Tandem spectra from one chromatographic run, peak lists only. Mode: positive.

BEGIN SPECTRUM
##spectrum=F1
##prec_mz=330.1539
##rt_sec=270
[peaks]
165.068,100
166.073,67
202.071,58
201.045,57
233.096,53
241.094,53
246.130,51
285.148,47
107.080,45
169.063,44
END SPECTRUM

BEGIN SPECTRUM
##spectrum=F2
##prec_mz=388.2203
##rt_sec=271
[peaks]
145.064,100
207.078,99
129.071,96
388.226,88
194.069,61
208.085,60
301.121,60
270.105,53
107.050,51
128.062,49
END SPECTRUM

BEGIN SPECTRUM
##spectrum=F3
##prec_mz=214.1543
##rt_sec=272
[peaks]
171.104,100
156.078,65
189.078,35
170.100,26
121.114,24
143.067,21
146.810,21
172.108,19
184.112,18
184.077,17
END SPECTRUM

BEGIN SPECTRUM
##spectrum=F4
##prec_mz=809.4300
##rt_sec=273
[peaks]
405.228,100
406.231,54
327.191,38
309.181,34
291.167,19
328.196,18
427.203,17
187.110,16
387.219,16
179.104,15
END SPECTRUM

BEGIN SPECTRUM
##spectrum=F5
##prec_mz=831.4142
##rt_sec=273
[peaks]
427.208,100
428.209,33
450.146,11
391.112,9
306.103,9
446.440,8
90.919,8
303.185,8
283.199,8
274.313,7
END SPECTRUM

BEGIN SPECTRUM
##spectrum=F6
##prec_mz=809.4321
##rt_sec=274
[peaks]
405.228,100
406.231,37
309.185,29
327.195,25
369.200,15
345.203,15
213.127,12
241.158,11
291.174,10
267.167,10
END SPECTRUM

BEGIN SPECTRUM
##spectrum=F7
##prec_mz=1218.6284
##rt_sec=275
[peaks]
427.209,100
410.208,89
411.209,37
412.216,23
428.208,16
429.207,15
883.111,12
947.026,12
195.084,11
233.117,10
END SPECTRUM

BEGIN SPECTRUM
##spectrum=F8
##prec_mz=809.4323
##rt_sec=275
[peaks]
405.228,100
327.190,74
309.181,41
406.230,37
263.178,37
267.176,33
328.197,26
200.109,22
241.155,21
262.932,19
END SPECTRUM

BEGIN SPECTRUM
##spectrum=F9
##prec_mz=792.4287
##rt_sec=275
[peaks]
388.224,100
389.228,45
390.231,12
119.046,7
360.082,7
207.087,7
314.998,6
346.058,6
484.149,6
350.165,6
END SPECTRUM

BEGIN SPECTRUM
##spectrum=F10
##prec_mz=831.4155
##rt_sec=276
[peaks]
427.210,100
428.209,42
694.006,36
384.313,34
450.148,34
609.596,34
349.663,32
251.123,32
431.176,32
370.134,31
END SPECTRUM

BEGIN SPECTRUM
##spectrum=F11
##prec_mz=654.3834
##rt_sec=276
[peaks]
250.178,100
251.122,89
202.017,31
617.123,31
358.034,29
336.159,28
479.889,28
250.134,27
445.675,27
389.225,27
END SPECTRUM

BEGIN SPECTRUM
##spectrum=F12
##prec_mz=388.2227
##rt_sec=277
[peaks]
129.070,100
388.226,95
145.065,88
223.111,64
208.087,61
301.123,55
207.080,55
194.072,52
107.049,46
222.102,42
END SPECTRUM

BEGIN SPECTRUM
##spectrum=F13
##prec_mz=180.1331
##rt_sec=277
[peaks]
137.046,100
120.046,60
93.055,46
105.075,41
101.950,39
106.067,39
122.945,35
147.087,34
146.087,34
152.075,34
END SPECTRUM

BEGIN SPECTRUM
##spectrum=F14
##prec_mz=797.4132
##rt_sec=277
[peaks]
410.209,100
411.212,38
428.865,17
534.925,17
573.954,16
250.187,15
575.314,15
640.747,14
322.685,14
388.238,14
END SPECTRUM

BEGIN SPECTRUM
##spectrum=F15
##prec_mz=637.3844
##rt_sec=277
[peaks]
250.175,100
251.180,31
410.206,17
411.206,15
242.813,13
158.970,12
250.140,10
548.997,10
316.136,10
432.934,10
END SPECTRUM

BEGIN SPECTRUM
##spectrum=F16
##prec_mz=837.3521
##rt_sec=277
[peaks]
451.151,100
452.147,97
450.149,92
453.153,32
534.826,22
358.916,21
388.040,21
388.226,21
251.126,20
724.017,19
END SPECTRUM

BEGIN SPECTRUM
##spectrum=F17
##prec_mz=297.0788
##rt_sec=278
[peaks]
279.073,100
264.050,61
210.081,18
280.075,17
209.071,15
236.052,13
239.061,11
259.067,11
265.053,9
182.082,8
END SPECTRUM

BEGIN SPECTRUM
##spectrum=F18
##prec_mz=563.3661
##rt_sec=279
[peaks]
537.109,100
200.089,95
251.179,95
476.272,93
213.116,91
487.310,87
283.065,85
251.114,82
283.283,78
516.489,76
END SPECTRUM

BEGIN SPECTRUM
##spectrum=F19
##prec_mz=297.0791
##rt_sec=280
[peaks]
279.072,100
264.050,41
259.065,17
280.076,17
211.066,15
210.078,13
159.042,9
249.062,7
209.069,7
109.045,7
END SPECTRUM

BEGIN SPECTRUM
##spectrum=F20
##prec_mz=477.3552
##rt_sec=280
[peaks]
250.176,100
251.184,22
251.125,14
243.088,11
148.015,9
228.936,8
306.203,8
245.153,8
299.208,8
361.852,8
END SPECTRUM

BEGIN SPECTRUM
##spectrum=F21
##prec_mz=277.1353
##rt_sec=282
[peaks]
198.928,100
138.966,30
142.979,26
267.167,25
191.077,24
261.150,24
263.145,24
173.064,19
208.912,18
121.085,17
END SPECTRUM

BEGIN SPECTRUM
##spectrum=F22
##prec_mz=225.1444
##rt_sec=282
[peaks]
210.126,100
225.147,91
171.105,86
195.100,64
167.067,48
123.080,48
177.095,41
137.086,37
153.052,36
184.112,34
END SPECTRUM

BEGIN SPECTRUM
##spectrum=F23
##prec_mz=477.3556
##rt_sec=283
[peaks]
250.176,100
251.179,44
252.185,27
163.104,16
354.323,14
320.254,13
371.241,12
431.031,12
170.188,12
208.883,11
END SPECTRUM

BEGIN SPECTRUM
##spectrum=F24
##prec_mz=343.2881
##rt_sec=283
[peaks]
240.231,100
143.093,37
161.130,36
241.236,35
122.084,31
145.014,30
331.214,30
201.113,29
271.151,28
264.179,27
END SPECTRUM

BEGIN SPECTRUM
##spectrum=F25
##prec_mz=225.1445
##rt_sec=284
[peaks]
225.148,100
195.100,73
177.089,31
210.122,30
149.094,27
153.051,22
196.103,19
171.106,18
105.066,17
149.057,15
END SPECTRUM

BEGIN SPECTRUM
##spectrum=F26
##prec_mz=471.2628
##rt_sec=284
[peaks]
247.129,100
248.134,36
251.180,34
250.176,34
265.141,17
469.278,16
49.966,14
324.227,13
189.208,13
302.852,13
END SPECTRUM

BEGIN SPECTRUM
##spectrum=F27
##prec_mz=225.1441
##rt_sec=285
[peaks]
195.097,100
210.118,59
209.047,48
133.070,46
209.122,46
225.144,46
185.126,45
123.075,42
135.084,41
127.972,39
END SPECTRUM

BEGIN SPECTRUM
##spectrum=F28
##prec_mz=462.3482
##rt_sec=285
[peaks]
219.174,100
362.266,35
462.350,28
220.171,27
363.270,18
267.180,15
393.829,15
306.200,13
305.198,12
352.788,12
END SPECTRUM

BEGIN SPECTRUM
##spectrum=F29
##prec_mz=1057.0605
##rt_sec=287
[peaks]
943.985,100
678.183,55
537.418,50
568.308,42
226.962,36
944.957,35
136.072,34
601.275,34
611.873,34
649.062,34
END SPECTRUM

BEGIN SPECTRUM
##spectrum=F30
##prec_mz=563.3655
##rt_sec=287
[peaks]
563.373,100
561.360,56
185.904,16
386.904,16
213.108,15
223.922,15
283.092,15
453.122,15
378.223,14
347.148,13
END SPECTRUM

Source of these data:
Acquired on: maXis
Dose: 10 µM
Run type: standard
Extract: methanol
Title: NIH Pharmacologically Active Library
